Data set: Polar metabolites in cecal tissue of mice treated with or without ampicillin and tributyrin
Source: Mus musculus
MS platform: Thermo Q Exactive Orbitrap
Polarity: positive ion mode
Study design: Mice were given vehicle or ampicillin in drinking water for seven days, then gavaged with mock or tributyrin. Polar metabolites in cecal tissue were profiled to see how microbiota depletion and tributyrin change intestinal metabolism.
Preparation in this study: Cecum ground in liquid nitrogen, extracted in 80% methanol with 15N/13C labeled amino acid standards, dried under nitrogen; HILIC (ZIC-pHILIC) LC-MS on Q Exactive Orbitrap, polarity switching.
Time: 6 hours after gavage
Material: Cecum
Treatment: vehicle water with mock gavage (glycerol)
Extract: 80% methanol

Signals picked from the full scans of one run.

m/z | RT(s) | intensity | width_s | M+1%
72.983 | 1215 | 8.6e4 | 24 | -
58.065 | 1215 | 6.3e4 | 26 | -
100.076 | 1225 | 5.3e5 | 22 | -
90.055 | 1233 | 5.4e5 | 223 | -
139.098 | 1233 | 2.4e5 | 32 | 7
158.922 | 1235 | 1.1e5 | 203 | -
58.065 | 1237 | 5.8e4 | 22 | -
72.983 | 1247 | 8.1e4 | 44 | -
72.983 | 1273 | 7.5e4 | 6 | -
126.077 | 1277 | 5.7e4 | 138 | -
139.098 | 1283 | 2.1e5 | 52 | -
126.055 | 1285 | 6.1e4 | 22 | -
58.065 | 1303 | 6.1e4 | 18 | -
72.983 | 1311 | 8.1e4 | 40 | -
250.051 | 1317 | 4.1e5 | 434 | 9
58.065 | 1333 | 6.2e4 | 24 | -
72.983 | 1335 | 8.1e4 | 36 | -
139.098 | 1341 | 2.0e5 | 74 | -
72.983 | 1363 | 7.4e4 | 22 | -
100.076 | 1365 | 6.7e5 | 251 | -
188.176 | 1365 | 6.3e5 | 44 | 9
126.055 | 1369 | 7.0e4 | 141 | -
72.983 | 1371 | 7.3e4 | 14 | -
139.098 | 1375 | 1.9e5 | 12 | -
72.983 | 1383 | 6.2e4 | 10 | -
72.983 | 1390 | 7.7e4 | 8 | -
106.086 | 1396 | 2.5e5 | 471 | -
146.165 | 1396 | 1.1e5 | 519 | -
72.983 | 1398 | 8.1e4 | 10 | -
58.065 | 1398 | 6.5e4 | 38 | -
253.122 | 1398 | 5.6e4 | 410 | -
139.098 | 1412 | 2.0e5 | 64 | -
72.983 | 1428 | 8.5e4 | 26 | -
209.069 | 1430 | 5.2e4 | 368 | -
72.983 | 1444 | 8.0e4 | 32 | -
126.055 | 1452 | 5.6e4 | 18 | -
192.062 | 1456 | 8.4e4 | 412 | -
58.065 | 1458 | 7.1e4 | 24 | -
213.148 | 1460 | 4.4e4 | 412 | -
139.098 | 1470 | 2.0e5 | 141 | -
109.076 | 1482 | 5.7e4 | 697 | -
152.036 | 1484 | 8.0e4 | 356 | -
72.983 | 1486 | 8.0e4 | 20 | -
125.986 | 1486 | 7.7e4 | 376 | -
169.046 | 1486 | 6.1e4 | 388 | -
151.035 | 1494 | 5.9e5 | 414 | -
153.033 | 1494 | 9.5e4 | 323 | -
204.159 | 1494 | 6.4e4 | 370 | -
123.040 | 1494 | 4.6e4 | 382 | -
135.101 | 1496 | 4.6e5 | 464 | -
96.044 | 1498 | 9.8e4 | 626 | -
72.983 | 1500 | 7.7e4 | 16 | -
167.013 | 1502 | 2.3e5 | 416 | -
193.974 | 1506 | 5.1e4 | 380 | -
72.983 | 1508 | 6.0e4 | 8 | -
110.008 | 1516 | 4.7e4 | 317 | -
124.039 | 1518 | 1.6e5 | 471 | -
140.082 | 1520 | 1.5e5 | 408 | -
58.065 | 1522 | 6.0e4 | 52 | -
134.081 | 1528 | 6.0e5 | 473 | -
111.092 | 1528 | 6.9e4 | 571 | -
126.055 | 1530 | 7.3e4 | 56 | -
126.077 | 1534 | 7.2e4 | 363 | -
72.983 | 1536 | 7.5e4 | 14 | -
256.166 | 1544 | 6.3e4 | 444 | -
126.055 | 1556 | 6.9e4 | 36 | -
100.076 | 1564 | 6.3e5 | 173 | -
72.983 | 1564 | 8.2e4 | 46 | -
89.060 | 1564 | 8.0e4 | 620 | -
197.017 | 1568 | 5.3e4 | 181 | -
140.971 | 1568 | 5.1e4 | 333 | -
215.164 | 1568 | 4.6e4 | 291 | -
76.076 | 1570 | 6.1e4 | 506 | -
172.097 | 1572 | 5.5e4 | 465 | -
171.102 | 1574 | 7.1e4 | 360 | -
143.040 | 1578 | 8.5e4 | 215 | -
119.039 | 1580 | 8.4e4 | 187 | -
158.081 | 1580 | 5.0e4 | 469 | -
103.131 | 1582 | 6.9e4 | 460 | -
110.071 | 1588 | 1.2e5 | 489 | -
117.066 | 1588 | 6.2e4 | 487 | -
131.081 | 1588 | 5.0e4 | 515 | -
81.017 | 1588 | 5.0e4 | 362 | -
139.050 | 1588 | 4.6e4 | 380 | -
194.085 | 1590 | 3.8e5 | 457 | -
84.056 | 1590 | 2.0e5 | 502 | -
91.095 | 1590 | 5.2e4 | 493 | -
113.107 | 1590 | 4.5e4 | 339 | -
110.060 | 1592 | 7.1e4 | 568 | -
75.055 | 1594 | 4.4e4 | 365 | -
144.048 | 1600 | 3.1e5 | 524 | 6
72.983 | 1600 | 7.8e4 | 12 | -
97.076 | 1600 | 7.1e4 | 499 | -
158.118 | 1602 | 1.3e5 | 509 | -
187.133 | 1602 | 1.2e5 | 378 | -
147.149 | 1602 | 5.3e4 | 50 | -
103.050 | 1602 | 5.2e4 | 380 | -
100.039 | 1604 | 1.0e5 | 471 | -
83.085 | 1604 | 9.0e4 | 704 | -
146.081 | 1606 | 9.5e4 | 483 | -
